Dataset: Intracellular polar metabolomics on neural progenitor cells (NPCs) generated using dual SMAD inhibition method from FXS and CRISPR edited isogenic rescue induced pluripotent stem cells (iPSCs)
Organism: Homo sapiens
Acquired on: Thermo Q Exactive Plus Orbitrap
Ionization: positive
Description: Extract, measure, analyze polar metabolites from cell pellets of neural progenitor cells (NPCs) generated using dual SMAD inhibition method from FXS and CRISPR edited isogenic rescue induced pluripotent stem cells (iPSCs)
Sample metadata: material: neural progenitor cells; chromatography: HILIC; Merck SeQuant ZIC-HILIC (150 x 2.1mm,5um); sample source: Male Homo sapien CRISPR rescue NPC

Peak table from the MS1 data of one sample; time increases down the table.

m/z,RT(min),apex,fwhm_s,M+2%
147.121,8.40,1.0e5,9,-
118.065,8.40,8.6e4,9,-
190.071,8.42,5.4e5,11,-
246.181,8.42,4.9e5,14,-
344.065,8.42,2.3e5,10,-
172.060,8.42,1.7e5,13,-
99.056,8.42,1.5e5,21,-
243.097,8.42,1.5e5,18,-
156.149,8.42,1.4e5,17,-
212.118,8.42,1.2e5,7,-
72.045,8.42,1.2e5,7,-
121.076,8.42,1.1e5,18,-
89.072,8.42,1.1e5,18,-
204.179,8.42,1.1e5,13,-
254.161,8.42,1.0e5,14,-
252.191,8.42,7.1e4,13,-
182.129,8.45,5.4e5,20,-
261.126,8.45,5.1e5,13,-
183.113,8.45,4.0e5,10,-
112.051,8.45,3.0e5,21,-
167.081,8.45,2.5e5,28,-
204.134,8.45,2.2e5,11,-
202.180,8.45,2.1e5,24,-
223.165,8.45,2.1e5,51,-
197.128,8.45,2.1e5,10,-
197.092,8.45,2.0e5,11,-
163.086,8.45,1.8e5,18,-
237.087,8.45,1.4e5,20,-
98.072,8.45,1.3e5,21,-
129.139,8.45,1.2e5,18,-
428.275,8.45,1.2e5,16,-
541.160,8.45,1.2e5,14,-
258.144,8.45,1.1e5,7,-
133.076,8.45,1.1e5,11,-
168.113,8.45,1.1e5,14,-
232.082,8.45,1.1e5,14,-
118.082,8.45,1.0e5,11,-
222.123,8.45,1.0e5,9,-
193.133,8.45,9.3e4,17,-
339.373,8.45,8.4e4,14,-
178.134,8.47,3.1e5,24,-
167.118,8.47,2.2e5,20,-
156.113,8.47,2.1e5,54,-
276.155,8.47,1.7e5,14,-
161.165,8.47,1.0e5,18,-
126.074,8.47,1.0e5,18,-
222.112,8.47,9.9e4,13,-
191.081,8.47,9.3e4,11,-
160.181,8.47,9.2e4,13,-
179.081,8.47,8.8e4,13,-
202.071,8.49,6.4e5,13,-
187.108,8.49,1.7e5,21,-
538.250,8.49,1.6e5,11,-
416.373,8.49,1.4e5,18,-
124.041,8.49,1.3e5,13,-
135.092,8.49,1.2e5,18,-
125.038,8.49,1.2e5,18,-
141.066,8.49,1.0e5,20,-
290.170,8.49,8.7e4,10,-
378.180,8.49,7.9e4,11,-
147.113,8.52,6.4e5,35,-
372.151,8.52,5.2e5,13,-
386.068,8.52,4.7e5,11,-
653.120,8.52,1.9e5,10,-
133.097,8.52,1.7e5,37,-
284.196,8.52,9.7e4,13,-
373.171,8.52,9.6e4,10,-
118.123,8.52,7.8e4,13,-
158.129,8.54,2.8e5,55,-
163.006,8.54,2.6e5,14,-
77.022,8.54,2.1e5,11,-
316.190,8.54,2.1e5,33,-
116.017,8.54,1.4e5,7,-
209.092,8.54,1.4e5,18,-
239.160,8.54,1.2e5,20,-
349.117,8.54,1.2e5,16,-
125.082,8.54,1.0e5,17,-
290.080,8.56,3.3e5,13,-
637.157,8.56,3.3e5,13,-
142.032,8.56,2.7e5,14,-
76.022,8.56,2.6e5,6,-
142.097,8.56,2.3e5,52,-
659.138,8.56,1.7e5,10,-
290.117,8.56,1.4e5,9,-
431.235,8.56,1.2e5,11,-
270.109,8.56,1.1e5,14,-
134.027,8.56,1.1e5,7,-
277.199,8.56,1.0e5,16,-
519.178,8.59,5.9e5,10,-
264.101,8.59,5.7e5,8,-
162.022,8.59,5.4e5,11,-
384.114,8.59,3.5e5,8,-
100.022,8.59,2.5e5,13,-
671.335,8.59,2.0e5,9,-
240.180,8.59,1.6e5,8,-
162.102,8.59,1.3e5,17,-
301.187,8.59,1.1e5,16,-
186.196,8.59,1.1e5,17,-
131.162,8.59,8.6e4,13,-
308.076,8.61,6.6e5,10,-
